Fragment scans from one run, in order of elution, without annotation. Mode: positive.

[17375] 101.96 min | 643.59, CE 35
(268.97 | 12.3); (337.57 | 36.1); (367.36 | 17.1); (373.71 | 22.9); (403.02 | 17.8); (445.28 | 40.7); (463.75 | 12.2); (503.37 | 20.5); (524.30 | 19.8); (588.69 | 13.2); (592.20 | 16.2); (601.58 | 34.6); (609.33 | 45.0); (609.98 | 24.3); (615.30 | 13.8); (626.90 | 40.7); (627.53 | 100.0); (628.22 | 56.7)

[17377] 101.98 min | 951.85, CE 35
(431.03 | 7.0); (432.06 | 25.6); (433.12 | 4.7); (447.83 | 8.8); (449.20 | 18.2); (450.26 | 4.8); (490.44 | 4.4); (511.39 | 5.5); (567.39 | 4.8); (654.74 | 9.8); (698.59 | 5.9); (699.75 | 5.8); (702.32 | 10.1); (756.48 | 4.5); (837.36 | 6.5); (935.71 | 5.7); (936.73 | 71.8); (937.85 | 100.0)

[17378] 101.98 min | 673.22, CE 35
(333.26 | 7.0); (377.20 | 6.8); (393.12 | 7.7); (416.36 | 9.2); (433.47 | 6.6); (434.68 | 6.7); (521.31 | 7.2); (537.40 | 10.9); (551.17 | 9.5); (574.71 | 6.1); (582.96 | 6.6); (597.64 | 6.4); (613.51 | 9.7); (619.32 | 6.6); (637.21 | 9.8); (654.65 | 100.0); (655.40 | 96.8); (656.27 | 6.9)

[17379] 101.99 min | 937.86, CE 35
(415.28 | 33.7); (417.24 | 100.0); (431.13 | 66.6); (432.73 | 12.4); (433.41 | 9.6); (435.05 | 28.7); (458.27 | 11.4); (472.23 | 27.5); (527.50 | 13.4); (685.69 | 39.2); (724.43 | 10.4); (725.40 | 12.0); (745.63 | 12.0); (788.26 | 13.7); (796.42 | 9.2); (863.07 | 21.9); (919.81 | 10.1); (937.92 | 9.6)

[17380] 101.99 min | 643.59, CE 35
(249.25 | 7.8); (287.48 | 9.9); (335.45 | 17.0); (336.58 | 10.3); (337.49 | 22.0); (368.97 | 9.9); (445.32 | 10.7); (454.77 | 10.3); (459.22 | 8.2); (520.28 | 11.3); (573.93 | 12.0); (585.55 | 16.7); (599.65 | 9.5); (601.52 | 11.4); (609.33 | 33.9); (610.58 | 11.0); (627.52 | 100.0); (628.20 | 34.2)

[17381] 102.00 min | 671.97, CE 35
(265.24 | 11.7); (417.24 | 9.4); (418.93 | 11.5); (469.69 | 8.1); (523.16 | 8.8); (541.63 | 7.2); (557.38 | 9.1); (567.14 | 10.1); (575.97 | 7.8); (611.35 | 24.5); (617.73 | 11.9); (625.69 | 15.0); (635.46 | 19.8); (643.57 | 9.2); (653.54 | 100.0); (654.57 | 11.2); (655.34 | 8.8); (662.78 | 23.4)

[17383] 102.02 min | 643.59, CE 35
(219.35 | 8.1); (335.41 | 68.5); (336.41 | 35.9); (337.39 | 7.7); (349.39 | 8.3); (370.29 | 8.0); (398.15 | 12.4); (421.20 | 11.3); (459.50 | 7.6); (495.54 | 11.7); (523.40 | 21.6); (558.97 | 12.8); (581.09 | 15.0); (590.66 | 10.6); (591.28 | 12.2); (608.84 | 9.8); (626.49 | 100.0); (627.33 | 41.3)

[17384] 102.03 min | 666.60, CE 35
(255.29 | 17.1); (280.30 | 11.9); (310.26 | 51.9); (311.37 | 9.6); (312.38 | 11.3); (389.17 | 36.3); (407.90 | 32.8); (417.46 | 12.1); (500.38 | 11.9); (568.34 | 11.8); (580.41 | 10.2); (622.37 | 35.4); (623.04 | 35.7); (624.38 | 10.1); (632.71 | 12.3); (639.69 | 9.7); (649.67 | 28.9); (650.53 | 100.0)

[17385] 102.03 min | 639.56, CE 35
(247.36 | 7.9); (265.32 | 7.4); (282.22 | 100.0); (369.21 | 15.7); (371.27 | 25.3); (372.23 | 8.2); (387.21 | 10.4); (388.55 | 10.4); (389.35 | 43.4); (390.48 | 16.8); (406.83 | 17.4); (407.96 | 8.9); (594.72 | 93.2); (604.35 | 4.5); (611.46 | 23.3); (612.64 | 14.6); (621.54 | 53.2); (622.54 | 47.7)

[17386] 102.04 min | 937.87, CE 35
(375.25 | 9.2); (390.94 | 18.6); (399.13 | 10.5); (417.19 | 100.0); (431.09 | 47.1); (433.21 | 10.7); (449.27 | 14.1); (458.00 | 11.8); (477.45 | 9.9); (495.20 | 11.3); (669.24 | 14.2); (685.61 | 27.7); (691.72 | 9.0); (717.58 | 10.0); (723.02 | 19.1); (809.45 | 9.3); (877.01 | 9.1); (919.36 | 44.4)

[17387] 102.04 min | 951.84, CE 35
(431.08 | 16.0); (431.98 | 9.2); (433.09 | 6.0); (434.29 | 5.8); (448.17 | 4.7); (450.43 | 7.1); (466.10 | 4.2); (503.80 | 4.6); (623.29 | 5.9); (685.98 | 7.4); (702.55 | 7.7); (710.95 | 4.0); (781.78 | 4.9); (875.15 | 4.7); (893.69 | 4.2); (935.83 | 24.7); (936.82 | 100.0); (937.92 | 89.1)

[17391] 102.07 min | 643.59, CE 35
(283.34 | 12.7); (335.43 | 66.1); (336.33 | 61.9); (395.46 | 15.7); (434.36 | 26.3); (452.36 | 10.4); (476.67 | 10.0); (500.31 | 10.3); (523.22 | 35.1); (537.62 | 12.7); (563.52 | 12.9); (580.52 | 12.6); (590.70 | 14.8); (598.61 | 10.8); (601.07 | 20.8); (608.86 | 49.5); (626.48 | 100.0); (627.19 | 42.3)

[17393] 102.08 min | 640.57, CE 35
(247.19 | 10.3); (265.28 | 6.8); (282.33 | 87.9); (369.33 | 11.7); (370.34 | 4.8); (371.31 | 19.9); (372.17 | 8.7); (388.34 | 4.6); (389.32 | 32.2); (390.37 | 19.5); (406.77 | 16.9); (407.86 | 10.5); (594.68 | 100.0); (611.54 | 30.8); (612.62 | 18.6); (621.43 | 39.6); (622.48 | 40.0); (623.42 | 6.0)

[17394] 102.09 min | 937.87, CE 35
(417.09 | 100.0); (430.98 | 64.1); (435.18 | 13.2); (449.19 | 15.0); (472.32 | 24.1); (625.18 | 9.3); (639.53 | 6.5); (641.91 | 8.5); (643.13 | 6.2); (669.35 | 10.6); (685.60 | 23.1); (754.39 | 6.3); (807.58 | 11.7); (873.60 | 13.0); (891.27 | 12.5); (901.66 | 7.5); (919.62 | 14.7); (920.41 | 8.0)

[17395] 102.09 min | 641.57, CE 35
(282.28 | 80.2); (283.34 | 33.1); (333.39 | 17.5); (335.56 | 22.3); (371.36 | 11.5); (372.22 | 17.4); (389.22 | 12.9); (390.42 | 17.7); (391.39 | 18.3); (407.60 | 19.0); (581.45 | 15.3); (594.73 | 22.1); (595.62 | 100.0); (612.78 | 27.0); (613.75 | 19.6); (622.70 | 40.6); (623.60 | 60.7); (624.51 | 17.7)

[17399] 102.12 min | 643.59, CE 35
(309.07 | 17.6); (327.18 | 22.0); (335.66 | 55.8); (336.46 | 100.0); (371.13 | 15.0); (516.52 | 21.2); (519.56 | 25.9); (523.21 | 19.1); (545.10 | 17.6); (557.38 | 13.3); (586.15 | 12.8); (597.89 | 15.0); (608.77 | 27.0); (609.40 | 15.0); (625.63 | 13.1); (626.57 | 88.5); (627.46 | 37.4); (643.80 | 28.3)

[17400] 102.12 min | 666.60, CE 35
(282.24 | 8.5); (292.23 | 16.7); (310.36 | 19.0); (358.81 | 11.9); (371.46 | 9.4); (381.39 | 10.4); (389.41 | 13.8); (390.35 | 11.2); (500.33 | 17.7); (587.28 | 13.5); (591.07 | 9.7); (615.10 | 13.3); (622.49 | 30.3); (626.52 | 12.1); (633.50 | 29.5); (649.65 | 27.7); (650.54 | 100.0); (651.61 | 10.2)

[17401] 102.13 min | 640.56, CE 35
(249.22 | 4.0); (265.00 | 3.6); (282.24 | 100.0); (333.50 | 6.7); (369.28 | 11.0); (371.28 | 15.0); (372.29 | 9.5); (373.28 | 3.7); (387.17 | 6.5); (389.13 | 24.4); (390.29 | 20.1); (406.88 | 10.7); (407.96 | 8.2); (594.68 | 77.4); (611.57 | 13.9); (612.50 | 17.7); (621.46 | 27.9); (622.53 | 25.6)

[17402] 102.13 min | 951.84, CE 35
(430.09 | 5.0); (430.96 | 13.1); (432.13 | 11.5); (433.17 | 14.7); (451.18 | 3.5); (490.61 | 6.9); (507.08 | 10.6); (521.56 | 2.8); (685.31 | 2.9); (699.43 | 4.8); (702.52 | 6.5); (703.48 | 3.7); (705.01 | 2.8); (756.54 | 4.7); (866.92 | 2.9); (935.74 | 11.3); (936.76 | 86.8); (937.88 | 100.0)

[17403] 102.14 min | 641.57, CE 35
(266.19 | 9.1); (282.26 | 66.0); (283.26 | 33.6); (333.31 | 21.0); (335.58 | 15.1); (371.29 | 10.7); (372.13 | 15.9); (373.27 | 12.4); (389.53 | 18.6); (390.36 | 11.5); (391.31 | 15.5); (407.89 | 12.7); (594.77 | 23.2); (595.69 | 100.0); (612.50 | 21.4); (613.70 | 16.3); (622.47 | 37.0); (623.50 | 53.3)

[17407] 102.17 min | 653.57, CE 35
(201.09 | 17.6); (215.12 | 13.6); (219.03 | 11.2); (233.09 | 9.0); (323.28 | 9.6); (331.16 | 7.0); (333.28 | 9.2); (341.08 | 8.0); (355.25 | 14.2); (369.41 | 16.8); (371.23 | 12.0); (383.29 | 100.0); (389.31 | 14.6); (401.16 | 27.8); (406.81 | 9.2); (443.47 | 6.5); (634.64 | 17.5); (635.61 | 81.3)

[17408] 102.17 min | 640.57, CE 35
(282.27 | 91.5); (283.36 | 68.5); (333.49 | 17.1); (335.46 | 18.4); (371.36 | 17.3); (372.26 | 26.1); (373.28 | 12.3); (389.27 | 19.1); (390.19 | 41.0); (391.21 | 31.0); (407.73 | 17.9); (409.24 | 24.7); (595.16 | 66.2); (595.77 | 100.0); (612.45 | 21.1); (613.58 | 20.5); (622.48 | 38.4); (623.45 | 65.5)

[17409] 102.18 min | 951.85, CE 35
(431.14 | 23.6); (432.04 | 11.4); (433.37 | 9.7); (449.18 | 6.9); (450.28 | 7.4); (473.35 | 4.7); (478.18 | 4.6); (504.31 | 9.8); (613.67 | 5.4); (684.66 | 6.5); (698.66 | 18.1); (702.27 | 6.7); (703.33 | 8.0); (879.84 | 5.9); (928.97 | 4.6); (935.52 | 7.9); (936.84 | 100.0); (937.87 | 89.0)

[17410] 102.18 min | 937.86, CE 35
(345.26 | 4.1); (373.29 | 6.9); (417.06 | 100.0); (418.09 | 16.9); (430.98 | 31.7); (432.20 | 8.1); (434.69 | 23.7); (449.23 | 10.7); (458.31 | 10.0); (546.50 | 4.2); (625.51 | 41.6); (626.53 | 29.2); (642.78 | 11.3); (643.78 | 26.1); (686.46 | 10.1); (863.75 | 9.0); (920.82 | 3.8); (937.99 | 6.8)

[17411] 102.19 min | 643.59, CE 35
(335.55 | 26.9); (337.29 | 20.2); (394.56 | 22.0); (441.49 | 16.9); (445.36 | 20.0); (463.61 | 18.1); (483.15 | 17.5); (515.96 | 14.8); (524.02 | 28.8); (533.52 | 20.4); (571.13 | 13.2); (585.44 | 40.3); (587.69 | 19.8); (592.42 | 15.5); (603.69 | 14.3); (609.61 | 29.4); (627.43 | 100.0); (628.37 | 46.0)

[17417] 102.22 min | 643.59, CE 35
(201.11 | 11.5); (222.05 | 8.3); (253.10 | 8.6); (282.34 | 12.4); (284.30 | 13.8); (308.40 | 8.8); (312.36 | 13.7); (335.34 | 100.0); (336.38 | 46.5); (378.37 | 8.2); (457.01 | 9.7); (495.07 | 11.6); (527.63 | 18.2); (572.77 | 13.4); (597.50 | 26.6); (625.41 | 59.2); (626.40 | 27.6); (643.83 | 18.6)

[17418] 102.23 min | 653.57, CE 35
(191.02 | 8.3); (201.06 | 17.6); (215.04 | 19.5); (219.04 | 12.2); (228.98 | 13.5); (265.30 | 9.5); (299.17 | 8.7); (355.32 | 14.1); (369.20 | 15.1); (371.29 | 13.1); (383.35 | 100.0); (389.21 | 20.1); (401.22 | 31.6); (406.96 | 12.8); (571.39 | 9.1); (617.54 | 10.8); (634.65 | 51.0); (635.61 | 81.4)

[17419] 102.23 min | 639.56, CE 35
(203.10 | 4.7); (249.29 | 3.9); (327.23 | 6.2); (369.35 | 15.2); (371.20 | 20.1); (373.30 | 5.3); (387.41 | 6.6); (389.20 | 73.7); (406.28 | 4.7); (406.91 | 30.9); (430.26 | 4.2); (486.82 | 3.9); (593.21 | 3.8); (596.42 | 6.6); (603.23 | 6.9); (611.62 | 41.2); (620.08 | 3.9); (621.43 | 100.0)

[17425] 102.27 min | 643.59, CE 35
(221.20 | 4.2); (282.25 | 4.8); (301.06 | 7.2); (335.40 | 100.0); (336.48 | 35.4); (337.50 | 5.0); (389.31 | 6.9); (393.39 | 4.0); (403.24 | 3.7); (447.33 | 4.0); (537.37 | 4.3); (555.44 | 5.6); (565.27 | 4.2); (597.49 | 15.2); (602.71 | 3.9); (607.67 | 3.8); (625.36 | 36.2); (626.32 | 19.9)

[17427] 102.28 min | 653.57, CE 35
(201.02 | 20.1); (215.03 | 17.6); (219.04 | 14.5); (333.34 | 7.3); (341.40 | 13.8); (351.36 | 9.3); (355.36 | 8.3); (369.26 | 16.7); (373.27 | 8.8); (383.33 | 100.0); (389.18 | 14.8); (400.71 | 10.5); (401.36 | 34.9); (568.38 | 7.7); (571.33 | 7.5); (611.92 | 7.2); (634.96 | 71.6); (635.69 | 72.2)

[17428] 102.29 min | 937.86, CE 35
(373.44 | 5.0); (415.08 | 4.4); (417.17 | 55.4); (431.07 | 17.1); (435.02 | 6.9); (449.19 | 4.9); (458.14 | 2.8); (625.42 | 100.0); (642.57 | 21.4); (643.41 | 14.5); (665.98 | 17.1); (683.48 | 3.6); (684.91 | 3.2); (685.74 | 6.2); (686.62 | 3.5); (863.92 | 11.6); (891.21 | 4.5); (919.66 | 7.1)

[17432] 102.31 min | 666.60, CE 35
(279.21 | 15.6); (311.32 | 6.5); (336.93 | 8.9); (373.11 | 7.5); (389.26 | 15.8); (407.14 | 24.3); (415.22 | 8.2); (417.42 | 6.9); (498.39 | 13.3); (499.38 | 16.8); (555.38 | 10.5); (579.23 | 10.2); (593.39 | 13.2); (621.31 | 8.1); (628.26 | 6.5); (631.56 | 9.7); (649.45 | 100.0); (650.34 | 11.7)

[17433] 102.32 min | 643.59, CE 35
(282.27 | 16.6); (287.13 | 11.6); (301.12 | 6.5); (335.46 | 100.0); (336.46 | 33.3); (405.22 | 9.2); (432.72 | 9.9); (443.90 | 6.4); (461.47 | 7.7); (469.30 | 8.9); (555.40 | 8.6); (581.63 | 8.3); (585.66 | 8.5); (595.68 | 6.5); (599.36 | 8.6); (611.85 | 6.5); (625.52 | 48.3); (626.22 | 28.3)

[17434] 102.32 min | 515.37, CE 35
(191.10 | 4.6); (205.25 | 4.7); (313.02 | 10.1); (409.41 | 7.4); (437.29 | 6.1); (441.39 | 3.8); (455.36 | 100.0); (457.16 | 6.1); (459.38 | 4.9); (460.38 | 4.2); (469.20 | 6.0); (470.51 | 4.7); (472.91 | 4.2); (479.30 | 3.8); (487.29 | 5.2); (497.38 | 14.7); (498.53 | 8.1); (515.54 | 8.9)

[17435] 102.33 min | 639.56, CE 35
(205.09 | 5.0); (249.31 | 4.1); (327.23 | 18.9); (369.30 | 14.1); (371.30 | 28.6); (373.30 | 4.6); (387.26 | 7.8); (389.25 | 67.1); (406.28 | 8.7); (407.10 | 32.4); (430.01 | 7.6); (443.25 | 3.5); (579.58 | 4.4); (593.70 | 4.6); (596.27 | 13.2); (611.50 | 42.0); (621.36 | 100.0); (622.32 | 4.7)

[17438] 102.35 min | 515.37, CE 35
(191.30 | 2.8); (241.21 | 2.5); (261.26 | 3.0); (319.28 | 3.3); (367.22 | 2.5); (409.16 | 3.3); (427.18 | 2.7); (437.44 | 5.1); (441.29 | 3.0); (455.33 | 100.0); (468.74 | 5.8); (472.61 | 5.7); (473.31 | 2.7); (480.30 | 2.9); (483.29 | 3.0); (496.31 | 3.1); (497.44 | 17.9); (515.33 | 6.3)

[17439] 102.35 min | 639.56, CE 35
(190.97 | 5.5); (249.23 | 4.9); (309.13 | 3.6); (327.34 | 11.2); (341.44 | 3.7); (369.32 | 14.2); (371.26 | 26.6); (373.25 | 5.8); (387.06 | 8.9); (389.30 | 80.4); (406.84 | 33.7); (430.46 | 4.3); (579.45 | 9.9); (596.25 | 7.4); (603.36 | 4.4); (611.58 | 45.4); (621.48 | 100.0); (622.62 | 3.4)

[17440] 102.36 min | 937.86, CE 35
(416.47 | 13.1); (417.15 | 50.6); (418.27 | 18.2); (429.40 | 7.6); (430.97 | 29.8); (432.21 | 6.8); (435.23 | 5.1); (436.14 | 6.5); (449.14 | 4.7); (625.51 | 100.0); (626.60 | 26.2); (642.86 | 38.6); (643.98 | 10.8); (665.85 | 6.9); (667.03 | 4.3); (685.56 | 16.8); (686.32 | 9.5); (863.95 | 14.4)

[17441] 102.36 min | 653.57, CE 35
(200.93 | 30.5); (215.10 | 18.6); (219.03 | 11.7); (233.00 | 14.5); (323.53 | 10.5); (333.33 | 14.8); (355.23 | 27.8); (369.31 | 16.8); (371.28 | 11.5); (373.23 | 12.7); (383.27 | 100.0); (384.29 | 32.1); (389.23 | 36.2); (390.38 | 10.3); (401.14 | 51.3); (402.21 | 15.0); (635.65 | 40.3); (636.57 | 53.4)

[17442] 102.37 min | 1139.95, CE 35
(393.40 | 78.8); (431.22 | 18.0); (516.40 | 28.6); (581.04 | 47.4); (642.64 | 36.1); (653.78 | 68.7); (683.22 | 11.8); (711.74 | 23.8); (805.84 | 9.9); (819.42 | 18.6); (833.14 | 49.6); (887.31 | 16.8); (889.91 | 100.0); (901.93 | 11.9); (927.85 | 11.9); (1050.72 | 33.1); (1079.42 | 26.6); (1120.96 | 34.7)

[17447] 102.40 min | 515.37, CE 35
(161.15 | 3.0); (191.01 | 7.3); (205.14 | 3.6); (215.28 | 2.8); (280.81 | 3.1); (409.34 | 13.0); (433.25 | 3.5); (437.34 | 2.8); (452.14 | 5.7); (454.68 | 8.1); (455.34 | 100.0); (457.32 | 5.4); (468.89 | 9.7); (469.71 | 3.3); (470.82 | 2.8); (496.48 | 10.4); (497.49 | 17.3); (515.10 | 2.8)

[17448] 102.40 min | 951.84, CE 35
(431.09 | 23.2); (447.35 | 3.0); (449.18 | 3.3); (451.20 | 2.5); (465.34 | 2.0); (489.10 | 3.1); (503.10 | 2.2); (683.24 | 3.6); (697.58 | 6.9); (701.31 | 11.6); (726.56 | 2.2); (932.94 | 7.2); (934.49 | 2.6); (935.76 | 100.0)

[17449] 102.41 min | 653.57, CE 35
(200.96 | 16.4); (204.95 | 8.8); (214.99 | 10.1); (219.03 | 8.6); (229.04 | 7.8); (323.24 | 8.0); (333.27 | 8.9); (341.39 | 8.4); (355.20 | 16.6); (369.33 | 12.7); (371.33 | 9.9); (383.26 | 100.0); (384.35 | 27.5); (389.28 | 17.9); (401.18 | 26.0); (406.93 | 11.4); (635.74 | 27.3); (636.61 | 40.1)

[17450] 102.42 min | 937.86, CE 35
(417.13 | 100.0); (418.19 | 35.4); (429.33 | 7.0); (431.02 | 41.7); (431.98 | 7.5); (433.39 | 7.2); (435.04 | 20.0); (449.22 | 13.1); (458.13 | 8.9); (545.06 | 5.4); (625.49 | 56.0); (626.44 | 47.9); (643.03 | 22.5); (644.04 | 18.4); (664.53 | 5.2); (685.67 | 22.2); (725.47 | 6.5); (759.12 | 5.0)

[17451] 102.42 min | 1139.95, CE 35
(374.58 | 28.5); (443.28 | 6.1); (553.48 | 25.5); (562.55 | 16.2); (627.72 | 7.2); (669.54 | 15.7); (683.57 | 24.1); (772.98 | 12.4); (799.17 | 5.7); (812.48 | 23.1); (845.61 | 6.7); (859.82 | 11.9); (867.57 | 36.1); (919.51 | 18.0); (969.22 | 21.4); (1079.93 | 20.6); (1093.26 | 27.2); (1122.12 | 100.0)

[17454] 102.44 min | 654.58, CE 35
(190.94 | 9.6); (201.02 | 22.5); (205.05 | 10.5); (215.13 | 16.6); (219.02 | 10.5); (229.20 | 9.8); (333.24 | 9.6); (355.32 | 19.3); (369.32 | 13.9); (371.28 | 10.2); (383.29 | 100.0); (384.35 | 24.5); (389.23 | 19.6); (401.20 | 31.3); (402.22 | 11.1); (407.00 | 12.6); (635.55 | 28.5); (636.66 | 37.5)

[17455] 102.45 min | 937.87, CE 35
(415.29 | 10.7); (417.11 | 100.0); (430.97 | 20.6); (435.15 | 13.1); (449.27 | 17.0); (451.26 | 6.9); (458.12 | 7.8); (625.08 | 10.3); (625.70 | 31.1); (642.81 | 5.6); (644.05 | 5.1); (655.88 | 4.7); (668.88 | 9.9); (685.53 | 7.3); (694.51 | 5.9); (864.20 | 6.2); (919.10 | 4.8); (919.97 | 12.5)

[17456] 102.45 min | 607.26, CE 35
(487.39 | 3.8); (519.34 | 16.2); (529.30 | 3.0); (547.34 | 100.0); (548.36 | 11.5); (561.29 | 3.4); (575.32 | 3.9); (579.33 | 93.2); (580.32 | 11.7); (589.40 | 6.0)

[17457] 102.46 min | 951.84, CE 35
(431.18 | 12.6); (447.04 | 5.5); (449.12 | 2.0); (503.39 | 3.6); (697.68 | 3.4); (701.55 | 8.1); (933.42 | 4.8); (935.86 | 100.0)

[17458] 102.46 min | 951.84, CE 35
(333.27 | 2.5); (431.15 | 22.7); (432.12 | 4.8); (449.19 | 6.7); (465.08 | 3.0); (472.52 | 3.9); (503.11 | 5.1); (555.52 | 3.0); (654.99 | 2.9); (697.59 | 5.9); (698.50 | 6.8); (701.44 | 11.4); (702.41 | 3.2); (778.95 | 2.9); (831.05 | 3.0); (933.61 | 4.9); (935.80 | 100.0); (936.88 | 85.7)

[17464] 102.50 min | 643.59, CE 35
(187.29 | 12.1); (289.20 | 12.6); (302.31 | 24.2); (321.20 | 14.6); (335.43 | 75.9); (336.30 | 52.0); (337.21 | 38.6); (371.21 | 12.0); (419.28 | 27.8); (443.53 | 15.3); (459.57 | 14.4); (487.46 | 14.1); (522.87 | 35.4); (546.96 | 11.5); (568.69 | 12.0); (593.22 | 14.6); (626.58 | 100.0); (627.36 | 66.2)

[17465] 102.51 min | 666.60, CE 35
(280.80 | 10.0); (310.35 | 69.9); (361.91 | 10.1); (389.40 | 14.9); (390.40 | 11.4); (399.35 | 18.6); (407.47 | 10.4); (411.49 | 10.8); (429.78 | 9.4); (587.36 | 12.5); (609.35 | 11.2); (622.55 | 30.3); (623.51 | 8.8); (632.28 | 9.4); (633.36 | 18.0); (649.90 | 100.0); (650.69 | 84.7); (651.56 | 12.3)

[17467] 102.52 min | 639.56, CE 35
(247.18 | 7.7); (265.16 | 6.7); (282.29 | 99.8); (369.25 | 14.9); (370.60 | 6.7); (371.31 | 16.1); (372.35 | 8.1); (373.23 | 5.1); (388.23 | 6.4); (389.26 | 38.8); (390.29 | 19.2); (406.98 | 18.9); (429.92 | 5.9); (594.61 | 100.0); (611.53 | 24.9); (612.64 | 17.3); (621.50 | 57.2); (622.52 | 47.2)

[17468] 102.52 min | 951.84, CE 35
(327.49 | 3.4); (431.06 | 13.7); (446.87 | 2.2); (449.09 | 4.9); (683.03 | 2.0); (697.52 | 11.2); (701.52 | 8.7); (741.52 | 2.0); (932.96 | 4.7); (933.78 | 6.3); (935.91 | 100.0)

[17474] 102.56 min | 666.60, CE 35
(310.29 | 76.8); (388.43 | 12.8); (389.28 | 26.7); (390.26 | 18.2); (407.69 | 13.4); (417.15 | 12.7); (466.82 | 17.1); (477.50 | 11.2); (500.40 | 24.5); (584.31 | 14.8); (589.16 | 18.8); (605.58 | 24.1); (622.62 | 77.1); (623.25 | 21.8); (633.36 | 28.2); (649.81 | 99.2); (650.72 | 100.0); (651.54 | 35.9)

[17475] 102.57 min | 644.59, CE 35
(221.24 | 13.4); (253.26 | 29.8); (335.40 | 100.0); (336.41 | 99.6); (337.39 | 30.6); (344.98 | 13.7); (446.36 | 18.3); (477.47 | 14.1); (523.16 | 16.4); (523.99 | 13.8); (559.11 | 14.3); (597.78 | 31.9); (598.76 | 19.1); (600.54 | 13.9); (609.04 | 80.3); (626.31 | 41.3); (627.27 | 66.2); (644.87 | 18.1)

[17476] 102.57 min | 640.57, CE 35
(205.06 | 3.7); (247.15 | 6.1); (265.23 | 6.9); (282.25 | 83.3); (333.42 | 5.2); (369.43 | 8.6); (371.14 | 16.4); (372.31 | 6.6); (387.06 | 6.3); (389.33 | 29.6); (390.40 | 11.0); (406.67 | 14.3); (407.89 | 13.6); (594.63 | 100.0); (611.43 | 12.0); (612.55 | 14.2); (621.45 | 38.0); (622.54 | 35.9)

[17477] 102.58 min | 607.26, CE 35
(487.36 | 3.4); (519.37 | 13.7); (529.31 | 3.4); (547.34 | 100.0); (548.36 | 10.9); (561.28 | 2.8); (575.27 | 4.1); (579.34 | 94.9); (580.33 | 14.1); (588.66 | 3.3); (589.40 | 6.4)

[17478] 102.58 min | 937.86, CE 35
(413.43 | 10.4); (417.13 | 92.1); (431.13 | 100.0); (433.84 | 6.1); (434.93 | 17.5); (442.16 | 7.5); (449.10 | 20.0); (503.30 | 10.2); (625.36 | 22.4); (626.03 | 12.5); (669.27 | 23.7); (685.69 | 28.1); (724.05 | 15.7); (864.86 | 12.3); (877.50 | 8.1); (907.82 | 7.2); (919.44 | 7.3); (937.85 | 16.6)

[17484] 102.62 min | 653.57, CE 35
(190.86 | 10.8); (201.09 | 42.3); (215.06 | 17.5); (218.96 | 24.4); (229.13 | 9.6); (299.23 | 10.8); (327.08 | 11.2); (341.18 | 11.1); (355.27 | 29.7); (369.25 | 23.7); (371.30 | 15.4); (383.23 | 100.0); (389.33 | 22.2); (401.21 | 34.4); (406.88 | 12.5); (617.70 | 9.9); (634.71 | 64.2); (635.59 | 74.9)

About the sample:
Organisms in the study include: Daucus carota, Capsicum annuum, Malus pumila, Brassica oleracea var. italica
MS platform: LTQ-FT (Thermo Fisher Scientific)
Run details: organism: Fragaria x ananassa; tissue: fruit; isolate: KDRI2022_SE62_KP015
Data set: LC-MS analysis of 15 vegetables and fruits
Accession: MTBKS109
